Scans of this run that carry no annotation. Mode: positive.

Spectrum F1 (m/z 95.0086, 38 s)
95.0083; 100 | 92.9920; 16 | 76.9282; 10 | 76.9637; 6 | 75.0003; 1 | 64.9987; 1 | 58.9531; 1 | 62.9782; 1

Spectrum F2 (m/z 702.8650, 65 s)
226.9518; 100 | 362.9275; 23 | 430.9172; 15 | 294.9381; 14 | 90.9755; 14 | 158.9634; 13 | 227.9595; 4 | 498.9267; 2
634.8723; 2 | 498.9024; 2 | 566.8851; 2

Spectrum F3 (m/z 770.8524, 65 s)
226.9522; 100 | 430.9130; 40 | 362.9270; 29 | 158.9643; 25 | 90.9762; 21 | 566.8881; 15 | 294.9361; 10 | 498.9016; 6
634.8694; 6 | 227.9545; 5 | 702.8592; 4 | 363.9238; 3 | 770.8586; 2 | 635.8616; 2 | 431.9171; 2 | 566.8394; 1

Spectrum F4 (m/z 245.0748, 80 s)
245.0732; 100 | 186.9123; 39 | 210.0749; 21 | 143.0318; 5 | 202.0712; 4 | 160.0197; 3

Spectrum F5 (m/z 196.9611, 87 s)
80.9480; 100 | 196.9617; 70 | 98.9841; 62 | 178.9055; 3 | 161.0377; 2 | 82.0739; 2 | 168.9962; 2 | 80.9900; 1

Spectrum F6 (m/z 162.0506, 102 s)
60.0799; 100 | 162.0510; 73 | 85.0264; 54 | 102.0903; 41 | 84.0455; 38 | 57.0328; 23

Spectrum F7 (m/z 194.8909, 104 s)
194.8898; 100 | 158.9248; 13 | 174.9748; 3

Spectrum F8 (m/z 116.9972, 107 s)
84.9593; 100 | 116.9979; 70 | 108.0138; 7 | 99.0113; 6 | 89.0614; 4 | 88.9321; 4 | 70.9801; 3 | 88.9520; 2
72.0805; 2 | 72.0065; 2 | 84.9922; 1

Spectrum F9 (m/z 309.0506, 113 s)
173.0122; 100 | 128.9865; 41 | 135.0033; 23 | 219.0185; 22 | 174.9946; 10 | 100.9924; 10 | 218.9318; 7 | 145.0174; 6
201.0094; 6 | 164.9824; 5 | 210.9878; 3 | 160.9476; 2 | 164.9496; 2 | 80.9452; 2 | 180.8986; 1 | 173.0632; 1
164.9297; 1 | 173.0812; 1

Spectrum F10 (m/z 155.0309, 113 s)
110.9758; 100 | 64.9968; 48 | 128.9861; 43 | 56.9641; 36 | 55.0167; 33 | 100.9923; 21 | 56.0209; 4 | 66.9859; 3
84.9579; 3 | 65.0274; 1 | 116.9839; 1 | 129.1441; 1 | 146.9946; 1 | 65.0383; 1 | 111.9790; 1

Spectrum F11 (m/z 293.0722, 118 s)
157.0344; 100 | 139.0231; 22 | 185.0346; 13 | 203.0418; 9 | 175.0448; 9 | 55.0168; 8 | 202.9789; 5 | 180.8982; 4
220.8843; 3 | 143.9863; 2 | 64.9790; 1 | 113.0103; 1 | 228.9038; 1 | 158.0432; 1

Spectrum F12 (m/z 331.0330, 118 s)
240.9976; 100 | 168.9787; 92 | 173.0135; 45 | 195.0050; 43 | 150.9771; 32 | 150.9670; 32 | 240.9256; 16 | 212.9729; 14
232.9777; 10 | 180.8995; 10 | 220.8871; 10 | 222.9998; 9 | 240.8483; 9 | 213.0166; 8 | 269.9947; 7 | 252.9102; 7
258.9182; 6 | 158.1165; 5

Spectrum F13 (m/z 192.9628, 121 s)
192.9626; 100 | 135.0026; 75 | 174.9918; 57 | 80.9472; 52 | 161.0055; 14 | 148.9729; 10 | 147.0284; 9 | 169.9854; 6
128.9883; 5 | 94.0636; 2 | 101.0032; 2 | 175.1131; 1 | 175.0391; 1 | 135.9880; 1 | 135.0777; 1

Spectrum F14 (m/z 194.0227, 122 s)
135.0439; 100 | 194.0214; 72 | 101.9944; 24 | 128.9847; 19 | 121.9527; 14 | 74.0679; 13 | 59.0728; 12 | 148.9087; 11
147.9265; 9 | 107.0512; 8 | 135.0897; 4 | 130.9530; 3

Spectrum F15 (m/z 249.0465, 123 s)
136.9313; 100 | 158.9146; 82 | 159.0173; 82 | 139.0238; 76 | 84.9579; 69 | 183.9698; 64 | 113.0086; 49 | 118.9200; 37
165.9595; 32 | 157.0323; 32 | 194.9671; 30 | 137.0077; 28 | 230.9385; 27 | 85.0088; 27 | 164.9769; 23 | 140.9896; 20
203.0360; 19 | 129.0360; 14

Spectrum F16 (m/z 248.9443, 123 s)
248.9467; 100 | 203.0394; 17 | 152.0294; 7 | 185.0264; 6 | 159.0151; 5 | 157.0336; 4 | 230.9796; 4 | 210.9836; 3
212.9711; 2 | 164.9364; 2 | 150.9947; 1 | 202.9205; 1

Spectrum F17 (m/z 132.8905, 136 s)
101.0081; 100 | 88.9682; 97 | 114.9893; 69 | 87.9433; 32 | 100.9880; 20 | 56.9427; 19 | 68.9810; 19 | 104.9397; 18
117.0111; 17 | 100.9769; 15 | 86.9601; 14 | 109.9742; 13 | 100.9321; 10 | 88.9973; 4 | 56.9553; 3 | 87.0614; 2
87.9806; 2

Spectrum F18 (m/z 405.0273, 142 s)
236.9991; 100 | 132.9879; 42 | 147.0037; 16 | 190.9924; 6 | 176.9764; 6 | 169.0352; 5 | 174.9973; 4 | 131.0071; 4
301.0134; 3 | 103.0137; 3 | 368.9483; 3 | 164.9193; 2 | 306.9570; 2 | 314.8652; 2 | 359.0354; 2 | 271.0486; 2
315.0317; 2 | 215.0130; 1

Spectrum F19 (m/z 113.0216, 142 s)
76.9279; 100 | 76.9985; 83 | 62.9810; 17 | 95.0856; 13 | 95.0967; 6 | 54.9456; 2 | 76.9694; 2

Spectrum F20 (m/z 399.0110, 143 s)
206.9835; 100 | 124.9910; 16 | 267.0052; 14 | 293.0179; 13 | 319.0012; 11 | 186.9935; 11 | 381.0296; 10 | 168.9796; 9
295.0021; 9 | 230.9839; 9 | 126.9716; 6 | 265.0278; 6 | 98.9731; 4 | 250.0135; 4 | 56.9654; 4 | 101.0093; 4
361.0200; 4 | 338.0232; 3

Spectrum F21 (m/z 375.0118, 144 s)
332.0062; 100 | 206.9842; 94 | 375.0139; 30 | 288.9998; 14 | 207.9887; 8 | 322.1295; 8 | 316.8824; 7 | 218.9318; 6
280.9655; 6 | 294.9164; 6 | 123.0526; 5 | 233.9982; 5 | 136.9291; 4 | 162.9923; 4 | 221.9548; 4 | 191.0135; 4
270.8767; 3 | 288.0105; 3

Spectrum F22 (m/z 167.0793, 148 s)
120.9523; 100 | 167.0791; 30 | 132.8864; 22 | 148.9466; 19 | 102.9448; 19 | 126.0296; 17 | 148.9851; 17 | 121.9899; 15
90.9693; 14 | 138.9599; 14 | 118.9211; 12 | 69.9927; 10 | 88.9941; 9 | 82.9818; 6 | 104.9973; 4 | 134.9687; 4
104.1377; 3 | 88.9503; 3

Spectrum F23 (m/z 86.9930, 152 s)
68.9823; 100 | 58.9523; 15 | 56.9652; 10 | 69.0318; 5 | 69.0116; 2 | 68.8814; 1 | 59.0001; 1

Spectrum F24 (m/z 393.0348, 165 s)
156.9809; 100 | 275.0072; 49 | 256.9975; 25 | 257.0562; 4 | 156.9000; 3 | 338.8290; 2 | 256.8782; 2 | 356.8910; 2
110.9740; 2 | 231.0781; 1 | 185.0245; 1 | 303.9654; 1 | 247.1023; 1 | 374.8437; 1 | 157.9813; 1 | 294.9072; 1
303.0057; 1 | 277.9223; 1

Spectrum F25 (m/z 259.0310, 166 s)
223.0084; 100 | 141.0031; 54 | 241.0213; 47 | 141.0155; 43 | 195.0158; 41 | 222.9730; 25 | 197.0296; 22 | 194.9629; 21
140.9242; 14 | 94.9971; 12 | 168.9808; 11 | 240.9688; 11 | 213.0276; 10 | 125.0200; 10 | 122.9120; 10 | 259.0311; 9
113.0071; 6 | 124.9900; 6

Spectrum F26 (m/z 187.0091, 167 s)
98.9929; 100 | 168.9988; 99 | 136.9327; 77 | 68.9820; 76 | 69.9877; 38 | 84.9949; 37 | 122.9515; 29 | 169.1382; 22
168.9463; 18 | 61.0396; 18 | 164.8926; 17 | 103.0211; 17 | 113.0118; 17 | 170.0143; 16 | 141.0005; 15 | 55.0196; 15
118.9631; 12 | 116.9648; 12

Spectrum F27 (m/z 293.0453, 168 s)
161.0049; 100 | 156.9808; 86 | 215.0153; 66 | 173.9531; 41 | 243.0116; 36 | 80.9474; 34 | 138.9724; 32 | 133.0056; 26
174.0517; 24 | 242.9570; 23 | 175.0162; 18 | 206.9812; 18 | 275.0262; 17 | 147.0209; 14 | 238.9821; 13 | 176.8645; 9
185.9967; 7 | 246.9488; 6

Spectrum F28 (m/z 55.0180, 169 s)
55.0181; 100 | 55.0543; 57 | 55.2784; 2 | 55.1104; 2 | 55.4542; 2

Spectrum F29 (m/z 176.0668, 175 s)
101.9940; 100 | 88.0757; 91 | 141.0047; 83 | 176.0659; 76 | 56.9644; 65 | 130.0853; 62 | 140.9211; 58 | 85.9623; 53
130.0529; 45 | 121.9565; 45 | 131.0332; 30 | 140.9440; 12 | 100.9469; 12 | 56.9788; 8 | 156.0620; 7 | 141.0389; 5
102.0559; 4 | 131.0571; 3

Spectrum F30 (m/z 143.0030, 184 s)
143.0029; 100 | 83.0197; 25 | 86.9757; 19 | 124.9313; 16 | 87.0916; 15 | 119.9966; 15 | 124.9728; 11 | 106.9556; 7
110.9777; 5

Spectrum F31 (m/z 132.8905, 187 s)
101.0087; 100 | 88.9679; 19 | 114.9875; 8 | 68.9819; 6 | 100.9306; 5 | 86.9544; 5 | 87.0993; 4 | 84.9572; 3
56.9414; 2 | 109.9509; 2 | 86.0969; 2 | 88.9292; 1 | 88.9128; 1 | 102.9468; 1 | 101.0611; 1 | 113.0570; 1
74.9547; 1 | 119.0204; 1

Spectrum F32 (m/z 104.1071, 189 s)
104.1079; 100 | 75.9724; 19 | 60.9572; 13 | 85.9633; 10 | 75.9435; 9 | 60.9868; 7 | 76.9258; 6 | 75.9907; 3
86.9923; 2 | 76.0161; 1

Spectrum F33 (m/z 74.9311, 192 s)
74.9313; 100 | 56.9910; 6 | 56.9417; 1

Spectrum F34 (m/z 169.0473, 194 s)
136.9309; 100 | 118.9214; 79 | 169.0466; 11 | 121.0040; 10 | 137.0054; 10 | 98.9840; 10 | 137.0167; 10 | 122.9510; 9
76.9294; 8 | 114.9510; 8 | 90.9028; 5 | 120.9782; 5 | 140.9513; 5 | 82.9793; 5 | 134.9404; 4 | 151.0182; 4
103.0134; 4 | 56.9655; 4

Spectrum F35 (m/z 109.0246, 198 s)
76.9975; 100 | 58.9532; 98 | 76.9286; 68 | 59.0065; 37 | 90.9784; 23 | 86.9622; 13 | 78.9824; 9 | 80.9501; 9
60.9567; 9 | 59.0216; 8 | 89.0179; 8 | 90.9068; 7 | 74.9339; 7 | 76.9643; 6 | 62.9782; 4 | 76.9752; 4
56.9915; 3 | 77.0246; 2

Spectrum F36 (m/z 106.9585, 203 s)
75.0024; 100 | 74.9312; 88 | 59.0079; 52 | 89.0179; 41 | 76.9284; 19 | 88.9512; 17 | 77.0181; 12 | 78.9830; 6
60.9867; 6 | 77.0026; 6 | 105.0117; 5 | 79.0538; 5 | 56.9633; 4 | 59.0776; 3 | 75.9048; 2 | 75.0846; 2
75.0363; 2 | 102.0068; 1

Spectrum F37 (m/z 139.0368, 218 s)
74.9307; 100 | 80.9499; 82 | 120.9216; 48 | 84.9600; 47 | 62.9366; 47 | 77.0183; 39 | 94.0259; 27 | 121.0033; 25
124.0990; 25 | 61.0405; 24 | 68.9787; 23 | 120.9519; 15 | 58.9574; 13 | 118.9209; 11 | 79.0227; 9 | 75.0933; 9
106.9548; 6

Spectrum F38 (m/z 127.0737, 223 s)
95.0085; 100 | 76.9990; 100 | 79.0120; 84 | 75.0033; 76 | 54.9464; 49 | 92.9916; 44 | 77.0162; 41 | 74.9314; 40
76.9280; 33 | 127.0725; 17 | 109.0220; 3 | 95.0397; 3

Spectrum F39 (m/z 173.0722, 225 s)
98.9927; 100 | 136.9320; 62 | 68.9821; 52 | 69.0704; 35 | 124.9656; 27 | 140.9526; 20 | 86.9924; 16 | 154.9714; 12
106.9522; 8 | 137.0433; 8 | 56.9643; 8 | 84.9595; 7 | 105.0015; 7 | 118.9214; 7 | 103.0025; 4 | 67.0523; 4
108.9770; 4 | 96.9853; 3

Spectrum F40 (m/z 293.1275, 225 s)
189.0446; 100 | 114.9704; 16 | 143.0370; 15 | 84.9593; 8 | 171.0327; 7 | 102.9703; 4 | 80.9462; 4 | 125.0260; 4
177.0698; 3 | 86.9776; 2 | 188.9494; 2 | 224.8835; 2 | 159.0616; 1 | 189.1174; 1 | 262.9890; 1

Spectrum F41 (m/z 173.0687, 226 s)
98.9926; 100 | 68.9818; 85 | 86.9918; 27 | 124.9642; 22 | 122.9484; 18 | 140.9532; 16 | 136.9288; 15 | 125.0425; 15
154.9719; 13 | 100.0722; 13 | 111.0441; 12 | 136.9766; 12 | 83.0155; 12 | 130.1049; 11 | 118.9204; 10 | 134.9404; 8
141.0020; 7 | 69.0733; 7

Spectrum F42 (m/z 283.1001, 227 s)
179.0161; 100 | 223.0730; 70 | 163.0358; 56 | 125.0253; 27 | 143.0382; 18 | 127.0722; 17 | 187.0936; 11 | 69.0676; 10
142.9912; 10 | 238.8692; 10 | 178.9534; 8 | 191.9097; 7 | 196.8741; 7 | 92.9416; 7 | 141.0505; 6 | 191.0543; 6
197.0750; 6 | 186.8222; 6

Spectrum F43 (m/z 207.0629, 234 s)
84.9600; 100 | 188.9478; 36 | 156.9615; 26 | 83.0232; 23 | 99.0040; 21 | 56.9644; 18 | 174.9656; 14 | 120.9521; 11
80.9451; 10 | 104.9946; 9 | 128.9847; 6 | 76.9298; 5 | 152.9804; 5 | 142.9686; 5 | 165.0481; 3 | 157.8729; 2
85.0073; 1

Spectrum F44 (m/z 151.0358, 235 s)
151.0345; 100 | 132.8904; 30 | 133.0296; 26 | 84.9577; 24 | 118.9860; 23 | 134.9884; 12 | 55.0143; 11 | 89.0600; 10
119.0064; 8 | 122.9602; 7 | 118.9757; 6 | 136.9789; 6 | 116.9845; 4 | 86.9632; 4 | 103.0130; 4 | 132.9215; 4
114.9889; 4 | 90.9755; 3

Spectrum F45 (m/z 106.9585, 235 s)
74.9317; 100 | 106.9573; 62 | 77.0182; 51 | 89.0188; 32 | 88.9529; 30 | 97.9575; 18 | 75.0009; 14 | 93.0127; 12
88.9928; 10 | 105.0145; 8 | 103.0050; 7 | 70.9784; 4

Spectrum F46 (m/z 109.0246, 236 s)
109.0247; 100 | 76.9270; 34 | 90.9797; 17 | 90.0400; 13 | 76.9942; 8 | 79.0206; 8 | 74.9278; 7 | 107.0081; 5
95.0103; 4 | 80.9462; 2 | 84.9560; 2 | 68.9807; 1 | 74.9462; 1 | 90.0823; 1

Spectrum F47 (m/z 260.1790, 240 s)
200.1455; 100 | 182.1339; 26 | 142.1033; 15 | 84.9604; 14 | 128.9848; 6 | 199.1425; 5 | 242.9468; 5 | 242.9784; 4
194.8584; 4 | 156.1057; 4 | 160.9141; 4 | 242.8760; 3 | 228.8583; 3 | 184.8622; 3 | 212.9415; 3 | 200.1824; 3
164.9275; 3 | 200.7867; 3

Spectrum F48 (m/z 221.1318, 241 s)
221.1311; 100 | 188.9170; 10 | 177.1240; 6 | 189.0359; 6 | 120.9539; 3 | 189.8828; 2 | 160.8957; 1 | 188.9935; 1
202.9243; 1 | 185.0019; 1 | 202.8400; 1 | 202.9766; 1 | 177.1004; 1

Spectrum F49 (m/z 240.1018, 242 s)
240.1024; 100 | 106.9587; 22 | 222.9193; 19 | 120.9833; 16 | 189.9087; 15 | 196.9068; 13 | 197.9517; 12 | 84.0079; 12
111.0154; 10 | 143.0401; 10 | 144.0452; 10 | 164.8468; 7 | 180.0206; 7 | 208.9109; 6 | 144.0217; 4 | 142.0416; 4
106.9789; 4 | 170.0635; 3

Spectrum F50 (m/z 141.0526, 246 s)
109.0234; 100 | 80.9439; 97 | 76.9290; 86 | 79.0160; 76 | 91.0200; 74 | 76.9978; 56 | 122.9515; 33 | 110.9557; 31
122.9404; 26 | 96.0737; 24 | 78.9859; 20 | 112.9749; 16 | 82.9471; 16 | 135.1234; 12 | 80.9681; 9 | 77.0630; 4
80.9900; 3

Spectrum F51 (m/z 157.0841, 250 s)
68.9821; 100 | 157.0848; 94 | 139.0840; 53 | 138.9465; 53 | 55.0526; 51 | 118.9178; 45 | 82.9975; 43 | 93.0297; 35
138.9594; 31 | 78.9824; 28 | 74.9311; 23 | 120.9488; 17 | 112.9742; 16 | 130.9480; 16 | 92.9009; 12 | 69.0142; 4
128.0668; 3

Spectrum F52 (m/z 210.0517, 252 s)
118.0433; 100 | 84.9594; 92 | 210.0502; 65 | 120.0784; 53 | 189.9315; 45 | 197.0370; 21 | 174.8736; 18 | 113.9552; 8
118.0874; 4 | 84.9945; 3

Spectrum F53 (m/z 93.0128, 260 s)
75.0021; 100 | 74.9311; 59 | 60.9512; 52 | 60.9844; 38 | 62.9883; 13 | 62.9978; 7 | 68.9810; 4 | 56.9644; 2
61.0571; 1

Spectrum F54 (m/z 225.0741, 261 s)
225.0721; 100 | 192.9370; 72 | 160.9382; 53 | 164.0420; 40 | 206.9085; 37 | 84.9597; 30 | 178.8930; 30 | 188.9030; 24
178.9516; 23 | 206.8851; 23 | 163.0766; 22 | 139.0578; 18 | 189.0372; 17 | 206.9447; 17 | 146.9223; 15 | 164.8963; 14
163.9739; 14 | 197.0384; 12

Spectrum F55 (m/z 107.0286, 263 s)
107.0288; 100 | 74.9317; 19 | 89.0224; 14 | 88.9497; 9 | 93.0118; 6 | 70.9816; 6 | 59.0075; 6 | 77.0154; 4
78.9614; 3 | 97.9583; 3 | 75.0002; 2 | 78.9507; 2 | 88.9897; 2

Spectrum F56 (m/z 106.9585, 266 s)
74.9294; 100 | 77.0184; 72 | 106.9573; 42 | 88.9521; 41 | 89.0163; 41 | 97.9585; 39 | 75.0029; 37 | 57.0695; 11
56.9652; 10 | 74.9644; 5 | 97.9867; 4 | 78.9977; 3

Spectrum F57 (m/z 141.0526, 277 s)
78.9857; 100 | 76.9269; 99 | 109.0242; 77 | 122.9145; 74 | 122.9911; 71 | 107.0099; 66 | 87.9396; 61 | 84.9594; 52
92.9942; 37 | 98.9384; 24 | 62.9823; 22 | 95.0484; 22 | 122.9475; 20 | 89.0179; 16 | 76.9967; 14 | 90.9818; 8
107.0437; 7 | 76.9510; 5

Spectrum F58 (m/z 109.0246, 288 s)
109.0246; 100 | 90.9800; 42 | 76.9284; 32 | 79.0126; 28 | 84.9613; 8 | 58.9545; 8 | 93.0123; 5 | 76.0731; 5
76.9969; 4 | 107.0063; 2 | 91.0091; 1 | 79.0533; 1

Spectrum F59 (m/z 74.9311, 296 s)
74.9312; 100 | 75.0446; 18 | 75.0015; 14

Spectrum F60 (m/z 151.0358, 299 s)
103.0139; 100 | 89.0004; 68 | 93.0010; 64 | 86.9577; 37 | 68.9803; 34 | 116.9317; 30 | 133.0237; 30 | 84.9595; 26
132.9826; 26 | 117.9333; 23 | 110.9750; 21 | 100.9566; 11 | 100.9322; 7 | 93.0490; 4 | 86.9840; 2

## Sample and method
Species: Mus musculus
Instrument: 6545 Q-TOF LC/MS
Health: healthy
Extract: chloroform-methanol-water (1:3:1)
Material: bronchoalveolar lavage fluid
Treatment: no ARDS, untreated
Latitude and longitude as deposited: 40.00 N, 83.02 W
Dataset: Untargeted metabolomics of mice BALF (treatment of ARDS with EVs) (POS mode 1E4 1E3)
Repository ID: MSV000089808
